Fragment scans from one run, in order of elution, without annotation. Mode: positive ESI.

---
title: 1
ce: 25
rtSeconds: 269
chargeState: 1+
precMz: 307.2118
mz_values: [153.0032, 155.0191, 171.0139, 172.0139, 202.0777, 223.1176, 239.1128, 240.1142, 307.2118]
intensity_values: [41, 187, 1000, 82, 46, 85, 413, 62, 415]

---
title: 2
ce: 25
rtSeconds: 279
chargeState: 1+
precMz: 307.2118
mz_values: [137.0085, 153.0034, 155.0192, 171.0139, 172.0135, 202.0777, 221.1024, 223.1180, 239.1128, 240.1137, 289.2013, 290.2030, 307.2117]
intensity_values: [45, 310, 182, 1000, 100, 57, 221, 132, 373, 40, 184, 41, 520]

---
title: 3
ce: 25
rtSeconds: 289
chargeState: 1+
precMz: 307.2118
mz_values: [137.0085, 153.0034, 155.0191, 171.0140, 172.0137, 202.0777, 221.1023, 223.1178, 239.1129, 240.1139, 289.2011, 290.2023, 307.2116]
intensity_values: [46, 308, 201, 1000, 60, 54, 194, 99, 405, 65, 169, 39, 414]

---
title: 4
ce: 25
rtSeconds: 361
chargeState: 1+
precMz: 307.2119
mz_values: [155.0190, 171.0139, 172.0136, 202.0777, 223.1180, 239.1128, 240.1136, 307.2117]
intensity_values: [175, 1000, 67, 41, 103, 491, 53, 485]

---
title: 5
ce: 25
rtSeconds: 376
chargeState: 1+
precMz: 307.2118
mz_values: [155.0189, 171.0139, 172.0135, 202.0777, 223.1179, 239.1129, 240.1141, 307.2119]
intensity_values: [167, 1000, 68, 41, 83, 439, 46, 441]

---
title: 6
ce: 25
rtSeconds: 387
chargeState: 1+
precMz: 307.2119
mz_values: [155.0191, 171.0139, 172.0136, 202.0777, 223.1179, 239.1129, 240.1145, 307.2116]
intensity_values: [160, 1000, 92, 44, 95, 494, 66, 549]

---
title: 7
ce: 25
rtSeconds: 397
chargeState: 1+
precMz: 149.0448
mz_values: [52.0378, 61.0111, 91.0575, 97.0076, 103.0535, 107.9504, 121.0284, 121.0395, 125.9611, 130.9666, 131.8555, 143.9647, 149.0444]
intensity_values: [209, 227, 351, 490, 222, 559, 1000, 346, 532, 250, 227, 218, 443]

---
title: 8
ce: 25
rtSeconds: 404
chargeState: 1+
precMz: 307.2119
mz_values: [137.0083, 153.0033, 155.0192, 171.0140, 172.0137, 202.0777, 221.1024, 223.1179, 239.1129, 240.1145, 289.2014, 290.2036, 307.2119]
intensity_values: [39, 285, 203, 1000, 109, 56, 175, 126, 350, 50, 186, 52, 419]

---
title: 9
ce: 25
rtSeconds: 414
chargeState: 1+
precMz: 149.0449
mz_values: [53.9211, 65.0387, 71.9294, 79.0541, 93.0697, 97.9881, 103.0389, 103.0543, 105.0335, 107.9506, 111.0439, 121.0283, 121.0394, 123.9507, 125.9608, 130.9663, 131.0492, 149.0447]
intensity_values: [276, 443, 284, 290, 414, 297, 470, 755, 299, 561, 317, 1000, 685, 268, 619, 752, 627, 483]

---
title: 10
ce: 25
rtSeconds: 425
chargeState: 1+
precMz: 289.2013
mz_values: [57.0700, 160.1193, 165.1449, 171.0138, 202.0777, 210.2444, 227.2003]
intensity_values: [331, 241, 267, 1000, 840, 248, 331]

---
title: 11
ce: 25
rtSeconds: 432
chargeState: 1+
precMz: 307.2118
mz_values: [137.0085, 153.0034, 155.0190, 171.0140, 172.0137, 202.0777, 221.1024, 223.1177, 239.1128, 240.1146, 289.2013, 290.2027, 307.2117]
intensity_values: [47, 321, 199, 1000, 73, 61, 239, 76, 398, 42, 181, 41, 368]

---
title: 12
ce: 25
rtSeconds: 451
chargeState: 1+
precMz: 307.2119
mz_values: [137.0084, 153.0034, 155.0191, 171.0139, 172.0137, 202.0777, 221.1025, 223.1180, 239.1128, 240.1143, 289.2015, 290.2025, 307.2119]
intensity_values: [47, 282, 175, 1000, 93, 56, 215, 146, 400, 39, 175, 37, 472]

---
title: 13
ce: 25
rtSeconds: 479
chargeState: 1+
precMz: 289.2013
mz_values: [68.9407, 70.0302, 85.1016, 111.0425, 128.9305, 150.9320, 150.9384, 150.9559, 153.0036, 154.0479, 171.0141, 201.1245, 202.0777, 203.7901, 227.1996, 272.1383]
intensity_values: [278, 275, 340, 334, 349, 482, 417, 370, 396, 340, 634, 408, 1000, 322, 396, 360]

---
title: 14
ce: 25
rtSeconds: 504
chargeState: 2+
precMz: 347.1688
mz_values: [84.0446, 97.9743, 126.0548, 129.1023, 138.0548, 142.6122, 144.0653, 147.1816, 168.0652, 171.0713, 173.5432, 179.5378, 186.0766, 202.0777, 218.1502, 307.2126, 338.1636, 490.2518]
intensity_values: [102, 107, 405, 459, 1000, 105, 151, 102, 211, 112, 170, 105, 156, 329, 152, 169, 140, 179]

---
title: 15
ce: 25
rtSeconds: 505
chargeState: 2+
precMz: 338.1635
mz_values: [126.0550, 129.1022, 138.0548, 144.0653, 168.0651, 173.5459, 195.1127, 202.0777, 218.1499, 258.1452, 299.0613, 414.8185, 490.2511, 491.2562, 527.7182, 541.7170, 640.1083, 653.8683]
intensity_values: [243, 527, 1000, 194, 142, 237, 230, 392, 231, 146, 127, 110, 668, 199, 125, 120, 127, 118]

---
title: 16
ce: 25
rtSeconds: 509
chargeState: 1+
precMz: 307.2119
mz_values: [137.0086, 153.0033, 154.0032, 155.0190, 171.0139, 172.0135, 202.0777, 221.1024, 223.1182, 239.1130, 240.1143, 289.2016, 307.2119]
intensity_values: [42, 292, 41, 172, 1000, 95, 62, 211, 145, 335, 56, 170, 523]

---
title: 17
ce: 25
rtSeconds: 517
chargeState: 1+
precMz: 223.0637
mz_values: [63.9273, 82.0652, 110.0598, 113.0597, 113.0897, 113.9637, 138.0549, 141.9589, 148.1117, 148.8282, 149.0235, 190.2113, 194.1176, 200.9721, 202.0777, 207.0317, 223.0634]
intensity_values: [126, 137, 328, 154, 136, 307, 490, 214, 213, 131, 271, 139, 346, 170, 449, 221, 1000]

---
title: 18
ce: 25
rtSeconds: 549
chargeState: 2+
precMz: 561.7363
mz_values: [126.0550, 138.0547, 168.0652, 173.5464, 202.0777, 204.0868, 241.6310, 246.1443, 247.5245, 275.2100, 326.6565, 413.2060, 449.2246, 696.8497, 752.5302, 815.9142, 820.3355, 983.6040]
intensity_values: [351, 369, 332, 598, 1000, 963, 289, 641, 350, 317, 498, 361, 651, 302, 290, 327, 325, 320]

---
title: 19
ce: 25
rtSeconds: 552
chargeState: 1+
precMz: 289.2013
mz_values: [57.0699, 150.9075, 150.9179, 150.9293, 150.9380, 150.9402, 150.9495, 171.0138, 198.0441, 202.0777, 222.9170, 261.1211]
intensity_values: [309, 390, 338, 416, 269, 268, 293, 347, 323, 1000, 289, 277]

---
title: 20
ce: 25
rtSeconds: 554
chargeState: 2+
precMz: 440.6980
mz_values: [126.0549, 129.0547, 138.0548, 147.0655, 150.9196, 153.1668, 168.0656, 173.5443, 186.0762, 202.0777, 297.8423, 392.8597, 431.6945, 432.1928, 507.4108, 534.4962, 548.9989, 677.3103]
intensity_values: [577, 260, 1000, 172, 185, 192, 410, 181, 369, 561, 197, 195, 800, 213, 208, 189, 188, 724]

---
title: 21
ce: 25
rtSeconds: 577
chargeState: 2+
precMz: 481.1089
mz_values: [97.0285, 111.0441, 127.0388, 171.0650, 173.5437, 202.0777, 276.0684, 357.0953, 357.5977, 377.0179, 392.0983, 392.5989, 400.5845, 405.0490, 473.1248, 473.6269, 503.5081, 526.9115]
intensity_values: [280, 247, 278, 666, 379, 757, 581, 938, 341, 278, 1000, 240, 284, 324, 674, 392, 263, 252]

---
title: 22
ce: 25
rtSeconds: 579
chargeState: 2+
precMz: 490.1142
mz_values: [97.0283, 127.0390, 145.0491, 150.9363, 150.9430, 171.0651, 172.7020, 198.0509, 202.0777, 211.1361, 244.4307, 258.4218, 284.0544, 287.6897, 311.6116, 341.5042, 391.3719, 577.2742]
intensity_values: [323, 376, 427, 524, 308, 807, 287, 304, 1000, 309, 307, 305, 454, 295, 322, 316, 314, 326]

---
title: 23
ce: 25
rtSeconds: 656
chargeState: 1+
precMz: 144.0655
mz_values: [55.0543, 64.9272, 91.0542, 100.0756, 101.0597, 103.0825, 111.0440, 114.9715, 118.0650, 119.0680, 119.9073, 119.9133, 123.9643]
intensity_values: [824, 366, 532, 531, 499, 307, 392, 866, 599, 314, 291, 299, 1000]

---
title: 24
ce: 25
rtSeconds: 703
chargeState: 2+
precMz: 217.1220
mz_values: [81.0698, 85.0284, 86.9899, 105.0004, 109.1011, 135.5884, 144.1019, 153.9367, 162.1125, 163.1156, 173.5472, 202.0777, 244.1543, 256.1544, 258.1702, 270.1695, 312.2170, 313.2204]
intensity_values: [130, 851, 363, 237, 105, 114, 85, 173, 536, 84, 161, 167, 78, 123, 119, 115, 1000, 201]

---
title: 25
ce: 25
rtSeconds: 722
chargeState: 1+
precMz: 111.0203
mz_values: [72.9371, 77.9988, 87.0040, 88.0042, 90.9477, 96.0093, 97.0095, 108.9583]
intensity_values: [68, 333, 1000, 562, 143, 75, 149, 93]

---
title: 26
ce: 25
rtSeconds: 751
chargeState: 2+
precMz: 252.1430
mz_values: [81.0699, 85.0224, 85.0283, 88.0393, 95.0855, 98.9842, 120.1727, 127.0231, 150.9142, 150.9333, 150.9397, 161.1305, 162.1121, 163.6019, 202.0169, 202.0777, 252.1438, 416.2477]
intensity_values: [306, 326, 559, 1000, 350, 362, 352, 302, 298, 491, 454, 308, 441, 445, 472, 848, 377, 637]

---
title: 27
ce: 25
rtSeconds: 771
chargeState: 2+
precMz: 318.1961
mz_values: [80.0546, 89.0598, 103.4819, 105.2537, 114.7547, 121.9426, 124.2751, 133.0858, 146.0931, 173.5460, 177.1118, 202.0777, 205.9602, 208.5117, 223.7806, 261.8876, 307.5053, 579.9761]
intensity_values: [313, 1000, 203, 202, 205, 222, 247, 595, 205, 424, 246, 620, 211, 237, 211, 205, 235, 236]

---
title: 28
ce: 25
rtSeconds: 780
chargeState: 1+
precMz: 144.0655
mz_values: [55.0543, 64.9274, 85.9726, 91.0542, 101.0598, 118.0650, 123.9643]
intensity_values: [460, 635, 259, 869, 675, 467, 1000]

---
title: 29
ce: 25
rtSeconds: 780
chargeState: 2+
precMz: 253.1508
mz_values: [69.0700, 85.0284, 88.0393, 95.0855, 136.5782, 155.6041, 162.1124, 171.1201, 202.0777, 208.6271, 246.1335, 274.1650, 288.1805, 302.1960, 316.2115, 384.2754, 418.2622, 419.2664]
intensity_values: [177, 522, 1000, 197, 292, 185, 408, 496, 295, 182, 274, 238, 181, 212, 258, 202, 353, 213]

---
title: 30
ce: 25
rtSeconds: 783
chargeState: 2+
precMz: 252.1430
mz_values: [84.0514, 85.0285, 87.0263, 88.0393, 99.1800, 100.6078, 161.2205, 162.1124, 171.1197, 173.5469, 202.0777, 207.6192, 208.8503, 246.1337, 252.1454, 383.9447, 402.1451, 416.2494]
intensity_values: [222, 523, 257, 1000, 224, 219, 222, 419, 528, 351, 704, 429, 211, 637, 273, 221, 238, 488]

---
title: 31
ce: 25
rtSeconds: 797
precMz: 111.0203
mz_values: [72.9372, 77.9988, 78.9990, 87.0041, 88.0043, 90.9477, 96.0092, 97.0095, 108.9583]
intensity_values: [87, 270, 32, 1000, 489, 127, 44, 176, 64]

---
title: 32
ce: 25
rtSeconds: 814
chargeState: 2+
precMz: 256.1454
mz_values: [79.0542, 85.0285, 88.0393, 93.0700, 95.0855, 105.0699, 107.0492, 147.5885, 160.5965, 162.1124, 167.6042, 174.6123, 182.0963, 195.6356, 202.0777, 210.0913, 228.1022, 296.1861]
intensity_values: [260, 1000, 317, 292, 437, 223, 250, 348, 496, 854, 676, 365, 479, 692, 430, 245, 540, 241]

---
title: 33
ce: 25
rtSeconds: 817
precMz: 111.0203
mz_values: [72.9371, 77.9986, 87.0041, 88.0043, 90.9477, 96.0093, 97.0095, 99.0136, 106.0148, 108.9582, 111.0202]
intensity_values: [126, 37, 1000, 64, 151, 646, 602, 50, 149, 96, 50]

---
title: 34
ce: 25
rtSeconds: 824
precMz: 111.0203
mz_values: [72.9371, 77.9988, 87.0041, 88.0042, 90.9477, 96.0093, 97.0095, 108.9582]
intensity_values: [77, 304, 1000, 442, 124, 46, 122, 54]

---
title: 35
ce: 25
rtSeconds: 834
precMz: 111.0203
mz_values: [72.9372, 77.9988, 87.0040, 88.0043, 90.9477, 96.0092, 97.0095, 108.9582]
intensity_values: [91, 306, 1000, 469, 155, 40, 139, 63]

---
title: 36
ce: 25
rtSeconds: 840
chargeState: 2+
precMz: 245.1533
mz_values: [69.0701, 85.0283, 88.0394, 133.9564, 147.1810, 150.9282, 150.9349, 150.9419, 161.9611, 162.1131, 173.5418, 173.5499, 202.0777, 205.1978, 298.2006, 307.8974, 312.2178, 368.2798]
intensity_values: [316, 1000, 522, 288, 265, 328, 447, 322, 301, 499, 259, 261, 884, 261, 332, 263, 642, 345]

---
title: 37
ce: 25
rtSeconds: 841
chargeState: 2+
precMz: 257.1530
mz_values: [81.0700, 85.0285, 88.0394, 95.0856, 105.0699, 107.0491, 109.1012, 133.0648, 144.1019, 147.5886, 154.5965, 161.6043, 162.1125, 168.6121, 175.6199, 282.1700, 296.1855, 426.2671]
intensity_values: [277, 1000, 335, 315, 201, 169, 166, 155, 190, 508, 431, 387, 960, 584, 164, 189, 208, 172]

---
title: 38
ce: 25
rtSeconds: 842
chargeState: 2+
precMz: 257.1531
mz_values: [81.0701, 85.0286, 88.0395, 95.0857, 105.0700, 107.0492, 109.1013, 119.0855, 133.0648, 144.1019, 147.5886, 154.5965, 161.6043, 162.1125, 168.6121, 284.1854, 296.1855, 426.2669]
intensity_values: [299, 980, 343, 322, 185, 179, 175, 158, 193, 205, 484, 457, 398, 1000, 526, 175, 174, 286]

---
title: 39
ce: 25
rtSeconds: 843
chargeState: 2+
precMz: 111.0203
mz_values: [72.9371, 77.9988, 87.0041, 87.5058, 88.0042, 88.5032, 89.5068, 90.9477, 96.0094, 97.0095, 98.5120, 99.5122, 108.9583, 113.9636, 115.9640, 116.9719, 131.9742, 133.9747]
intensity_values: [53, 271, 1000, 35, 496, 45, 100, 65, 51, 129, 196, 110, 49, 746, 193, 73, 296, 86]

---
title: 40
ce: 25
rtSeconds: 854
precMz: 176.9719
mz_values: [51.0658, 55.9344, 97.1022, 114.9714, 125.0025, 136.0213, 149.0234, 153.9556, 159.1031, 171.1227]
intensity_values: [241, 282, 275, 1000, 548, 297, 250, 263, 234, 289]

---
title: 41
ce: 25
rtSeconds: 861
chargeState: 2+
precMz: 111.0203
mz_values: [72.9372, 87.0041, 87.5056, 88.0042, 90.9477, 96.0093, 97.0095, 98.5120, 99.5121, 106.0149, 108.5175, 108.9583, 113.9636, 115.9640, 116.9718, 131.9742, 133.9746, 154.9901]
intensity_values: [62, 1000, 63, 63, 92, 559, 464, 657, 127, 142, 219, 56, 705, 222, 58, 584, 136, 105]

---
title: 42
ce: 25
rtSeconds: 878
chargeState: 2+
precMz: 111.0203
mz_values: [72.9371, 87.0041, 87.5056, 88.0042, 90.9478, 96.0093, 97.0095, 98.5120, 99.5121, 106.0148, 108.5176, 111.0203, 113.9636, 115.9640, 116.9718, 131.9742, 133.9745, 154.9902]
intensity_values: [61, 1000, 56, 54, 82, 599, 553, 701, 124, 113, 200, 56, 732, 213, 84, 600, 129, 130]

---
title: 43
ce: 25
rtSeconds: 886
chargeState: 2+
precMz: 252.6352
mz_values: [78.0716, 98.2024, 111.4933, 147.5463, 154.3495, 173.5461, 184.0539, 190.2281, 202.0777, 214.6752, 214.7070, 218.4847, 224.5710, 230.8234, 284.0280, 292.9331, 384.6689, 424.9848]
intensity_values: [327, 314, 294, 305, 318, 1000, 341, 317, 938, 302, 291, 301, 336, 320, 344, 341, 349, 349]

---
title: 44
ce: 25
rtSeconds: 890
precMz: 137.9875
mz_values: [55.9344, 95.1066, 114.9714]
intensity_values: [493, 359, 1000]

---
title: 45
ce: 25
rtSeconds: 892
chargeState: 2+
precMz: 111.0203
mz_values: [72.9371, 77.9988, 87.0041, 88.0042, 89.5068, 90.9477, 96.0094, 97.0095, 98.5120, 99.5121, 108.9583, 113.9636, 115.9640, 116.9718, 131.9742, 133.9746]
intensity_values: [34, 260, 1000, 393, 86, 70, 43, 123, 213, 109, 49, 665, 174, 56, 229, 76]

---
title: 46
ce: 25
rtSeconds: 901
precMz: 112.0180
mz_values: [88.0042, 89.0020, 97.0096, 98.0071]
intensity_values: [1000, 697, 233, 238]

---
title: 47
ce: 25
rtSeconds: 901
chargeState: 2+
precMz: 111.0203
mz_values: [69.0448, 87.0041, 88.0043, 90.9477, 96.0093, 97.0095, 98.5120, 99.5121, 106.0147, 108.5175, 108.9582, 111.0201, 113.9636, 115.9640, 116.9719, 131.9742, 133.9746, 154.9902]
intensity_values: [55, 1000, 65, 78, 473, 579, 645, 140, 104, 234, 59, 81, 701, 231, 73, 623, 140, 139]

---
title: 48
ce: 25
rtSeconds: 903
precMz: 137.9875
mz_values: [55.9344, 58.0185, 114.9715, 120.0445]
intensity_values: [713, 453, 1000, 748]

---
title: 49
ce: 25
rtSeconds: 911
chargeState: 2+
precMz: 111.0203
mz_values: [69.0448, 72.9371, 77.9988, 87.0041, 87.5057, 88.0042, 88.5032, 89.5068, 90.9477, 96.0093, 97.0095, 98.5120, 99.5122, 113.9636, 115.9640, 116.9718, 131.9742, 133.9746]
intensity_values: [33, 40, 252, 1000, 56, 374, 39, 62, 66, 54, 104, 163, 113, 607, 158, 46, 223, 67]

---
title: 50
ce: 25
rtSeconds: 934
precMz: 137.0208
mz_values: [95.0492, 109.0107, 137.0248]
intensity_values: [58, 357, 1000]

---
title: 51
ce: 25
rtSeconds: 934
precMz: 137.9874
mz_values: [95.0492, 109.0105, 110.0140, 111.0064, 114.9716]
intensity_values: [256, 221, 1000, 998, 153]

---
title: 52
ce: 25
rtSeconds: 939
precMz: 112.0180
mz_values: [88.0042, 89.0020, 97.0095, 98.0073]
intensity_values: [1000, 576, 267, 137]

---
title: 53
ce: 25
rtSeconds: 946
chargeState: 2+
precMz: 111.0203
mz_values: [69.0447, 87.0040, 87.5056, 88.0040, 90.9477, 96.0093, 97.0095, 98.5120, 99.0133, 99.5122, 106.0148, 108.5175, 111.0202, 113.9636, 115.9640, 131.9742, 133.9746, 154.9901]
intensity_values: [58, 1000, 48, 48, 81, 430, 513, 772, 78, 102, 115, 223, 90, 660, 187, 604, 121, 150]

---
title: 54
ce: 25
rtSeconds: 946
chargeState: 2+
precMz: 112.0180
mz_values: [88.0043, 88.5030, 88.5060, 89.0020, 90.5072, 97.0095, 98.0071, 99.5122, 100.0108, 100.5099, 115.9639, 116.9720, 117.9593, 118.9672, 133.9745, 135.9699, 150.9341, 202.0777]
intensity_values: [1000, 142, 64, 652, 71, 261, 135, 229, 57, 184, 458, 96, 288, 79, 261, 55, 76, 115]

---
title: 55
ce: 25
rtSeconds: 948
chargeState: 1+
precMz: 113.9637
mz_values: [68.0495, 69.0699, 71.0291, 79.0543, 86.0601, 91.0013, 96.0807]
intensity_values: [338, 736, 1000, 417, 555, 417, 538]

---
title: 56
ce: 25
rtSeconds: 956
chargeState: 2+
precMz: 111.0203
mz_values: [69.0448, 72.9373, 77.9988, 87.0041, 87.5056, 88.0043, 89.5067, 90.5070, 90.9477, 96.0093, 97.0095, 98.5120, 99.5122, 108.9583, 113.9636, 115.9640, 131.9742, 133.9747]
intensity_values: [43, 44, 268, 1000, 44, 434, 93, 52, 82, 48, 110, 266, 117, 48, 696, 177, 285, 80]

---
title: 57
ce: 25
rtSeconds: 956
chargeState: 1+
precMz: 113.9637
mz_values: [55.0541, 68.0497, 69.0699, 71.0291, 79.0544, 80.0344, 82.0591, 86.0601, 91.0015, 91.0574]
intensity_values: [271, 291, 642, 511, 593, 1000, 273, 760, 298, 394]

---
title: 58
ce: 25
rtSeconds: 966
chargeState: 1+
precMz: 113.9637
mz_values: [68.0496, 69.0699, 71.0291, 79.0542, 80.0345, 86.0602, 91.0576, 91.9956, 96.0809, 99.0061, 104.8482]
intensity_values: [607, 1000, 957, 911, 755, 748, 401, 346, 919, 369, 328]

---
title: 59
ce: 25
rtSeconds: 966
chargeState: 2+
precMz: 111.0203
mz_values: [69.0448, 87.0040, 88.0042, 90.9477, 96.0094, 97.0095, 98.5120, 99.0136, 99.5122, 106.0148, 108.5175, 111.0203, 113.9636, 115.9640, 131.9742, 133.9745, 154.9902, 173.5442]
intensity_values: [73, 1000, 74, 134, 542, 550, 855, 83, 180, 116, 312, 83, 780, 240, 766, 149, 214, 70]

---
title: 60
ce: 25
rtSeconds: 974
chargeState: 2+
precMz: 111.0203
mz_values: [69.0447, 77.9988, 87.0040, 88.0043, 88.5032, 89.5067, 90.9477, 96.0093, 97.0095, 98.5120, 99.5121, 108.9583, 113.9636, 115.9640, 116.9718, 131.9742, 133.9745, 154.9901]
intensity_values: [46, 292, 1000, 447, 47, 79, 63, 62, 124, 230, 149, 37, 744, 218, 56, 277, 68, 36]

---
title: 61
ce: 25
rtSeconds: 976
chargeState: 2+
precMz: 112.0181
mz_values: [88.0042, 88.5031, 88.5061, 89.0020, 90.5069, 97.0095, 98.0072, 99.5122, 100.5099, 115.9639, 116.9717, 117.9593, 118.9672, 133.9745, 135.9697, 150.9302, 187.2582, 202.0777]
intensity_values: [1000, 199, 89, 709, 92, 245, 138, 324, 164, 435, 96, 294, 61, 223, 99, 51, 47, 114]

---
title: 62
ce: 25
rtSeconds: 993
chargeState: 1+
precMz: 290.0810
mz_values: [129.9712, 136.9532, 143.9864, 146.0022, 146.9736, 169.0182, 173.9974, 185.0261, 192.0075, 202.0777, 203.0371, 210.0185, 233.0347, 246.0549, 263.0943, 263.9424, 286.1097, 290.0801]
intensity_values: [118, 124, 133, 1000, 126, 132, 160, 192, 198, 245, 107, 846, 183, 159, 595, 92, 118, 165]

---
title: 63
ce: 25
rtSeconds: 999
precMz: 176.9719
mz_values: [114.9715, 120.8914, 134.9435, 136.0215]
intensity_values: [66, 40, 38, 1000]

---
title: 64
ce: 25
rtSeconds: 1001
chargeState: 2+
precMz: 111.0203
mz_values: [69.0447, 87.0041, 87.5057, 90.9478, 96.0093, 97.0095, 98.5120, 99.0136, 99.5122, 106.0147, 108.5175, 111.0202, 113.9636, 115.9640, 116.9718, 131.9742, 133.9746, 154.9902]
intensity_values: [79, 1000, 101, 95, 519, 612, 868, 98, 165, 164, 305, 129, 837, 299, 86, 678, 152, 256]

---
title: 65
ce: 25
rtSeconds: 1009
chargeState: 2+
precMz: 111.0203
mz_values: [69.0448, 87.0041, 88.0043, 88.5032, 96.0093, 97.0095, 98.5119, 99.0134, 99.5121, 106.0148, 108.5175, 111.0201, 113.9636, 115.9640, 116.9718, 131.9742, 133.9746, 154.9902]
intensity_values: [119, 1000, 81, 70, 528, 581, 931, 92, 171, 130, 354, 149, 819, 267, 93, 693, 169, 196]

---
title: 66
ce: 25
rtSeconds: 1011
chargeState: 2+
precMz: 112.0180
mz_values: [79.4980, 88.0043, 88.5032, 88.5060, 89.0020, 97.0095, 98.0071, 99.5122, 100.5099, 108.5176, 115.9640, 116.9719, 117.9593, 118.9672, 133.9745, 135.9700, 173.5456, 202.0777]
intensity_values: [91, 1000, 213, 90, 562, 296, 145, 427, 293, 85, 553, 172, 347, 92, 205, 112, 102, 124]

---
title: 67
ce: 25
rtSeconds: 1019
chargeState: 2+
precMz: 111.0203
mz_values: [87.0041, 87.5056, 88.0043, 90.9477, 96.0093, 97.0095, 98.5120, 99.5121, 106.0148, 108.5175, 111.0202, 113.9636, 115.9640, 116.9717, 131.9742, 133.9745, 154.9902, 156.9906]
intensity_values: [1000, 74, 78, 87, 517, 622, 873, 195, 114, 329, 97, 791, 241, 110, 633, 204, 177, 77]

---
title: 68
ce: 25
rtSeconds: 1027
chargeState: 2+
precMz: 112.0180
mz_values: [78.9991, 88.0043, 88.5033, 88.5061, 89.0020, 90.5071, 97.0095, 97.9117, 98.0072, 99.5121, 100.5099, 115.9639, 116.9718, 117.9594, 118.9672, 133.9746, 135.9702, 202.0777]
intensity_values: [77, 1000, 273, 102, 683, 74, 262, 72, 161, 486, 367, 530, 193, 372, 126, 214, 155, 141]

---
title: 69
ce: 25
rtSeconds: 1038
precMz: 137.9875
mz_values: [80.0041, 114.9716, 120.0447]
intensity_values: [429, 1000, 442]

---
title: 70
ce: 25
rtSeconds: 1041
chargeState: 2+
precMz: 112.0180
mz_values: [88.0042, 88.5031, 97.0095, 98.0072, 99.5122, 100.0111, 100.5098, 106.0149, 107.0126, 108.5175, 109.5152, 112.0179, 115.9640, 116.9716, 117.9594, 133.9747, 135.9699, 202.0777]
intensity_values: [151, 144, 1000, 565, 122, 149, 203, 188, 173, 409, 304, 122, 402, 127, 263, 211, 165, 109]

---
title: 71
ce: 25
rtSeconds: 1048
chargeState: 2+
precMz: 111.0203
mz_values: [69.0447, 77.9988, 87.0040, 87.5058, 88.0042, 88.5030, 89.5067, 90.5069, 90.9476, 96.0093, 97.0095, 98.5119, 99.5121, 113.9636, 115.9640, 116.9718, 131.9742, 133.9745]
intensity_values: [90, 308, 1000, 55, 512, 63, 104, 44, 90, 55, 136, 245, 205, 759, 262, 62, 272, 96]

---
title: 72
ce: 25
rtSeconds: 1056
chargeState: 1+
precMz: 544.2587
mz_values: [390.1638, 406.1589, 408.1745, 409.1787, 424.1690, 426.1851, 427.1888, 444.1957, 445.1996, 462.2060, 463.2117, 480.2164, 481.2199, 485.2215, 498.2277, 503.2345, 504.2385, 521.2431]
intensity_values: [33, 37, 286, 119, 76, 1000, 267, 373, 132, 374, 203, 185, 63, 47, 43, 55, 34, 94]

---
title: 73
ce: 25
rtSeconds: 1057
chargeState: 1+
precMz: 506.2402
mz_values: [83.9771, 107.1475, 150.9364, 168.0068, 202.0777, 309.0676, 355.2638, 373.2747, 445.1892, 464.2179, 465.2159]
intensity_values: [290, 291, 393, 312, 940, 304, 1000, 725, 529, 659, 808]

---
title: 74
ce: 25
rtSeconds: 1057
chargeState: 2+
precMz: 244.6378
mz_values: [124.0867, 137.3996, 149.5901, 165.7681, 171.4579, 173.5442, 184.3595, 202.0777, 234.6138, 235.1160, 235.6135, 291.2624, 346.6986, 397.8276, 413.5458, 429.4422, 442.5738, 458.7194]
intensity_values: [814, 322, 331, 329, 305, 1000, 329, 812, 639, 341, 411, 318, 328, 303, 310, 333, 312, 419]

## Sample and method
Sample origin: Homo sapiens
Mass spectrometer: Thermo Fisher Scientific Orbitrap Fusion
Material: infant stool
Clinical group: maternal vitamin D deficient (25-D <20 ng/mL)
Extract: methanol
This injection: chromatography: Reversed phase; Phenomenex Luna C18 (100 mm x 1 mm, 3-micron, 100 angstrom Pore); sample source: Infant Stool MS Ionization; vitamin d status: Low
Study: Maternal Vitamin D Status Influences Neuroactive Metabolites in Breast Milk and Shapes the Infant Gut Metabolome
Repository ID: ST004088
